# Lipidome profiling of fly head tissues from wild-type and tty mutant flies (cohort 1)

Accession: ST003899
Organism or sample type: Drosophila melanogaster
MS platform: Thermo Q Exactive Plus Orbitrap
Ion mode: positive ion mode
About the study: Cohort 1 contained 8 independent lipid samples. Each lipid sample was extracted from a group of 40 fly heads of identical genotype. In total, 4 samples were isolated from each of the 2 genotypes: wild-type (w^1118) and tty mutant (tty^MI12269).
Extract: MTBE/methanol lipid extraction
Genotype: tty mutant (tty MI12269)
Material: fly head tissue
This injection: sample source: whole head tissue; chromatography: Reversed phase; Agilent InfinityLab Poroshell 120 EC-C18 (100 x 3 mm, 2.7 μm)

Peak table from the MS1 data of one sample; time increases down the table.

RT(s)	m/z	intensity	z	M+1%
911	742.683	9.3e4	-	-
911	636.666	8.1e4	-	-
911	942.597	8.0e4	1	79
911	793.674	5.9e4	-	-
911	875.854	5.6e4	-	-
912	804.708	3.0e5	1	69
912	725.638	1.6e5	-	-
912	933.795	1.2e5	-	-
912	572.525	9.0e4	-	-
912	784.703	7.3e4	-	-
912	927.788	6.7e4	-	-
912	660.593	6.6e4	-	-
912	466.499	5.5e4	-	-
913	714.624	8.0e4	-	-
913	371.205	5.9e4	-	-
913	576.572	5.8e4	-	-
913	450.277	5.4e4	-	-
913	810.719	4.4e5	1	67
913	818.723	3.7e5	1	55
913	976.854	2.5e5	-	-
913	866.781	2.1e5	1	58
913	746.599	1.9e5	-	-
913	647.459	1.0e5	-	-
913	564.989	7.9e4	-	-
913	849.737	7.4e4	-	-
913	352.306	6.5e4	-	-
913	382.316	6.2e4	-	-
913	389.345	6.0e4	-	-
913	800.749	4.9e4	-	-
914	611.598	2.8e5	1	45
914	886.749	1.7e5	1	73
914	402.228	9.4e4	-	-
914	310.230	5.3e4	-	-
914	879.785	5.3e4	-	-
914	908.792	2.2e5	1	67
914	826.820	2.1e5	-	-
914	727.584	1.2e5	-	-
914	935.810	8.1e4	-	-
914	850.786	6.0e4	-	-
914	831.727	5.2e4	-	-
915	762.651	2.5e5	-	-
915	727.665	1.9e5	-	-
915	593.587	1.3e5	-	-
915	363.228	1.1e5	-	-
915	731.559	1.0e5	-	-
915	552.608	1.0e5	-	-
915	788.676	7.7e4	-	-
915	786.528	4.7e4	-	-
915	306.264	7.5e4	-	-
915	693.603	7.2e4	-	-
915	605.623	5.9e4	-	-
915	670.635	5.8e4	-	-
916	782.714	4.4e5	-	-
916	825.817	3.1e5	-	-
916	934.807	1.2e5	-	-
916	777.643	9.9e4	-	-
916	529.440	6.7e4	-	-
916	880.759	6.5e4	-	-
916	625.969	5.7e4	-	-
916	827.717	5.7e4	-	-
916	365.236	5.3e4	-	-
916	596.598	5.3e4	-	-
917	466.397	2.1e5	-	-
917	840.728	6.6e4	-	-
917	331.002	5.8e4	-	-
917	464.373	4.8e4	-	-
917	750.650	1.7e5	-	-
917	920.827	8.4e4	1	72
917	577.519	7.7e4	-	-
917	845.742	7.3e4	-	-
917	830.723	7.3e4	-	-
917	710.025	5.5e4	-	-
917	495.432	5.2e4	-	-
917	879.821	5.1e4	-	-
918	892.797	3.7e5	1	59
918	566.624	3.1e5	1	42
918	740.639	1.4e5	-	-
918	857.759	9.5e4	-	-
918	830.686	8.1e4	-	-
918	874.749	7.0e4	-	-
918	908.257	6.9e4	-	-
918	841.692	6.6e4	-	-
918	728.666	6.5e4	-	-
918	366.264	5.7e4	-	-
918	711.228	5.5e4	-	-
918	526.431	5.0e4	-	-
918	772.645	1.2e5	-	-
918	318.191	1.1e5	-	-
918	907.815	9.5e4	-	-
918	812.725	9.4e4	-	-
918	798.718	7.1e4	-	-
918	628.624	5.6e4	-	-
918	738.507	5.5e4	-	-
918	812.697	5.0e4	-	-
918	553.611	4.9e4	-	-
919	827.827	8.6e4	-	-
919	435.315	7.7e4	-	-
919	380.279	7.3e4	-	-
919	757.593	6.7e4	-	-
919	738.733	6.4e4	-	-
919	755.659	6.2e4	-	-
919	586.541	5.9e4	-	-
919	547.581	5.9e4	-	-
919	776.748	1.1e5	-	-
919	906.812	9.1e4	-	-
919	919.815	8.5e4	-	-
920	787.664	3.6e5	-	-
920	776.640	1.5e5	-	-
920	703.585	1.5e5	1	53
920	844.739	1.2e5	-	-
920	777.671	8.1e4	-	-
920	431.262	7.9e4	-	-
920	871.738	7.2e4	-	-
920	879.784	6.5e4	-	-
920	447.915	5.4e4	-	-
920	726.697	4.9e4	-	-
920	742.603	4.9e5	1	24
920	1059.664	4.0e5	1	40
920	453.394	2.0e5	-	-
920	479.393	1.2e5	-	-
920	668.728	9.8e4	-	-
920	507.424	9.7e4	-	-
920	776.666	9.1e4	-	-
920	683.747	8.6e4	-	-
920	866.708	8.3e4	-	-
920	741.643	6.6e4	-	-
920	826.740	4.7e4	-	-
921	840.692	1.0e5	-	-
921	468.514	7.8e4	-	-
921	384.295	5.2e4	-	-
921	520.444	8.1e4	-	-
921	584.562	6.1e4	-	-
922	790.692	4.3e5	-	-
922	1058.660	3.4e5	-	-
922	802.764	2.6e5	-	-
922	644.598	2.4e5	1	52
922	851.752	1.7e5	-	-
922	491.410	1.6e5	1	43
922	536.958	9.4e4	-	-
922	802.655	9.1e4	-	-
922	459.424	8.2e4	-	-
922	482.429	6.7e4	-	-
922	555.890	5.8e4	-	-
922	867.709	5.3e4	-	-
922	704.559	4.9e4	-	-
922	633.655	4.6e4	-	-
922	767.616	4.1e5	1	74
922	729.600	2.1e5	1	62
922	682.744	1.9e5	-	-
922	824.733	1.9e5	1	53
922	823.748	1.2e5	-	-
922	451.487	8.7e4	-	-
922	904.796	7.8e4	-	-
923	853.848	1.2e5	1	76
923	812.656	1.0e5	1	80
923	444.405	8.1e4	-	-
923	904.888	7.2e4	-	-
923	756.619	6.1e4	-	-
923	888.765	3.8e5	1	66
923	850.749	2.8e5	-	-
923	803.767	1.9e5	-	-
923	531.889	7.5e4	-	-
924	742.656	1.2e5	-	-
924	479.410	1.2e5	-	-
924	813.679	7.2e4	-	-
924	366.264	5.5e4	-	-
924	613.560	5.3e4	-	-
925	894.813	1.7e5	-	-
925	839.752	1.7e5	-	-
925	884.739	1.1e5	-	-
925	812.677	1.0e5	-	-
925	496.509	6.6e4	-	-
926	534.452	1.4e5	-	-
926	910.806	1.2e5	-	-
926	817.711	7.9e4	-	-
927	719.607	1.8e5	-	-
927	876.764	1.4e5	-	-
927	650.005	1.1e5	-	-
927	501.374	1.0e5	-	-
927	356.279	9.5e4	-	-
927	501.409	8.7e4	-	-
927	479.482	8.0e4	-	-
927	664.696	7.1e4	-	-
927	713.242	7.0e4	-	-
927	600.557	5.4e4	-	-
927	859.757	1.6e5	-	-
927	733.575	1.5e5	-	-
927	780.690	1.0e5	-	-
927	393.315	8.0e4	-	-
927	493.397	7.9e4	-	-
928	865.769	3.3e5	-	-
928	800.675	1.8e5	1	79
928	493.408	1.5e5	-	-
928	745.622	2.5e5	-	-
928	366.264	9.4e4	-	-
928	495.415	9.0e4	-	-
929	495.432	1.5e5	-	-
929	759.591	1.3e5	-	-
929	464.293	1.2e5	-	-
929	712.041	1.2e5	-	-
929	739.308	1.1e5	-	-
929	872.770	3.5e5	1	74
929	768.670	2.2e5	1	65
929	738.024	1.6e5	1	65
929	914.780	1.1e5	-	-
930	858.754	2.3e5	-	-
930	754.728	1.2e5	-	-
930	535.884	9.8e4	-	-
930	816.698	3.8e5	-	-
930	721.634	2.9e5	-	-
930	523.463	1.1e5	-	-
931	739.292	1.1e5	-	-
931	402.227	9.1e4	-	-
931	529.440	6.5e4	-	-
932	621.974	1.3e5	-	-
932	916.795	1.6e5	-	-
932	473.440	1.2e5	-	-
932	306.264	8.1e4	-	-
932	495.408	7.1e4	-	-
933	890.781	4.5e5	1	66
933	840.708	3.0e5	1	53
933	520.444	2.0e5	-	-
933	464.349	1.3e5	-	-
933	765.356	1.2e5	-	-
933	764.005	1.0e5	-	-
933	481.425	2.8e5	-	-
933	853.847	2.4e5	-	-
933	817.612	1.8e5	1	71
933	1162.723	1.6e5	1	71
933	795.690	1.2e5	-	-
933	521.423	1.0e5	-	-
933	467.374	8.4e4	-	-
934	804.697	3.3e5	-	-
934	878.780	1.8e5	-	-
934	450.333	1.0e5	-	-
934	896.749	4.0e5	-	-
934	445.278	1.1e5	-	-
934	356.279	9.3e4	-	-
935	828.649	3.5e5	-	-
935	854.851	1.7e5	-	-
935	830.797	1.3e5	-	-
935	434.882	8.9e4	-	-
935	819.726	4.4e5	-	-
935	852.766	2.6e5	-	-
935	746.571	1.7e5	-	-
935	731.617	1.6e5	-	-
935	515.424	1.5e5	-	-
935	608.670	1.4e5	-	-
935	486.355	1.1e5	-	-
935	611.184	8.3e4	-	-
935	403.232	7.8e4	-	-
935	732.552	7.2e4	-	-
936	757.633	3.3e5	-	-
936	563.916	1.8e5	-	-
936	797.653	1.7e5	-	-
936	377.320	1.4e5	-	-
936	339.345	1.4e5	-	-
936	898.755	1.2e5	-	-
936	743.542	1.1e5	-	-
936	804.673	1.1e5	-	-
936	416.243	9.1e4	-	-
936	840.687	1.9e5	-	-
936	904.796	1.0e5	-	-
937	829.653	2.9e5	-	-
937	506.421	1.9e5	-	-
938	796.650	4.2e5	-	-
938	897.754	2.7e5	-	-
938	529.440	9.3e4	-	-
938	561.917	8.8e4	-	-
938	769.711	3.0e5	-	-
938	535.472	1.6e5	-	-
938	774.659	1.5e5	-	-
938	368.264	1.2e5	-	-
938	482.428	9.7e4	-	-
938	672.629	8.4e4	-	-
939	828.707	4.4e5	1	57
939	782.759	1.9e5	-	-
939	545.456	1.2e5	-	-
939	536.958	9.4e4	-	-
939	821.664	2.9e5	1	50
939	507.441	2.5e5	-	-
939	747.637	1.6e5	-	-
939	832.241	1.3e5	-	-
939	459.424	1.2e5	-	-
940	866.779	1.6e5	-	-
940	531.889	1.1e5	-	-
940	538.882	8.9e4	-	-
941	783.647	2.1e5	1	80
941	786.603	8.3e4	-	-
941	354.285	1.0e5	-	-
942	926.816	2.1e5	1	57
942	497.447	2.0e5	-	-
942	796.701	1.9e5	-	-
942	327.008	1.0e5	-	-
942	766.024	1.0e5	-	-
942	535.883	9.9e4	-	-
942	382.316	8.2e4	-	-
943	743.541	1.3e5	-	-
943	760.587	9.5e4	-	-
943	496.419	8.9e4	-	-
943	893.800	1.9e5	-	-
944	767.368	2.1e5	-	-
944	749.648	1.1e5	-	-
944	495.418	1.0e5	-	-
944	589.948	1.4e5	-	-
944	535.472	9.8e4	-	-
945	500.371	2.9e5	-	-
945	822.716	1.6e5	-	-
946	892.797	3.1e5	-	-
946	464.349	1.4e5	-	-
946	717.525	1.4e5	-	-
946	854.799	2.8e5	-	-
946	823.722	2.2e5	-	-
946	797.724	1.8e5	-	-
946	591.947	1.5e5	-	-
947	533.885	3.5e5	-	-
947	793.417	1.6e5	-	-
948	749.666	1.6e5	-	-
948	339.345	1.5e5	-	-
948	536.958	8.0e4	-	-
949	791.994	1.1e5	-	-
949	550.556	1.0e5	-	-
949	548.476	4.6e5	-	-
949	799.668	2.4e5	-	-
949	757.702	2.4e5	-	-
949	450.333	1.2e5	-	-
949	717.525	9.7e4	-	-
949	363.228	8.4e4	-	-
950	775.681	2.1e5	-	-
950	430.888	1.4e5	-	-
950	599.503	1.2e5	-	-
950	819.466	9.4e4	-	-
950	621.974	1.7e5	-	-
950	521.420	9.8e4	-	-
951	493.408	1.5e5	-	-
951	801.696	1.6e5	-	-
951	822.716	1.5e5	-	-
951	377.320	1.2e5	-	-
952	509.457	2.2e5	-	-
952	464.292	1.5e5	-	-
952	529.440	1.4e5	-	-
952	576.507	1.0e5	-	-
952	785.663	2.7e5	1	77
953	332.149	1.0e5	-	-
953	313.273	7.5e4	-	-
954	573.488	3.9e5	-	-
954	894.754	3.3e5	-	-
954	535.472	2.1e5	-	-
954	650.717	1.2e5	-	-
954	399.347	9.8e4	-	-
954	776.677	2.3e5	-	-
954	880.794	1.4e5	-	-
954	372.319	9.4e4	-	-
955	811.679	2.5e5	-	-
955	812.681	2.2e5	-	-
955	536.476	1.3e5	-	-
955	420.319	1.2e5	-	-
955	315.123	1.4e5	-	-
955	473.439	9.9e4	-	-
955	380.339	9.3e4	-	-
956	574.491	1.7e5	-	-
956	758.222	1.1e5	-	-
956	832.241	1.0e5	-	-
956	849.694	3.6e5	-	-
956	857.741	3.1e5	-	-
956	684.203	2.1e5	-	-
956	368.264	1.1e5	-	-
956	363.227	7.7e4	-	-
957	810.792	1.5e5	-	-
957	940.833	2.9e5	-	-
957	773.663	2.7e5	1	54
957	758.570	1.1e5	-	-
958	954.849	3.4e5	-	-
958	731.577	1.8e5	-	-
958	372.319	1.8e5	-	-
958	794.013	1.5e5	-	-
958	307.248	1.0e5	-	-
959	400.254	1.3e5	-	-
959	740.523	1.0e5	-	-
959	835.747	4.7e5	-	-
959	955.851	1.9e5	-	-
959	521.440	9.9e4	-	-
960	549.456	1.6e5	-	-
960	801.685	2.5e5	-	-
961	860.761	3.7e5	-	-
962	897.772	4.3e5	1	60
962	551.494	2.0e5	-	-
962	799.740	1.8e5	-	-
962	827.699	2.8e5	-	-
962	727.666	1.1e5	-	-
963	803.713	3.8e5	-	-
963	882.829	2.2e5	-	-
963	576.507	3.9e5	-	-
963	924.785	3.3e5	1	64
963	850.749	1.8e5	-	-
963	515.424	1.2e5	-	-
964	777.696	2.1e5	-	-
964	736.646	2.5e5	-	-
964	610.184	2.0e5	-	-
964	591.947	1.0e5	-	-
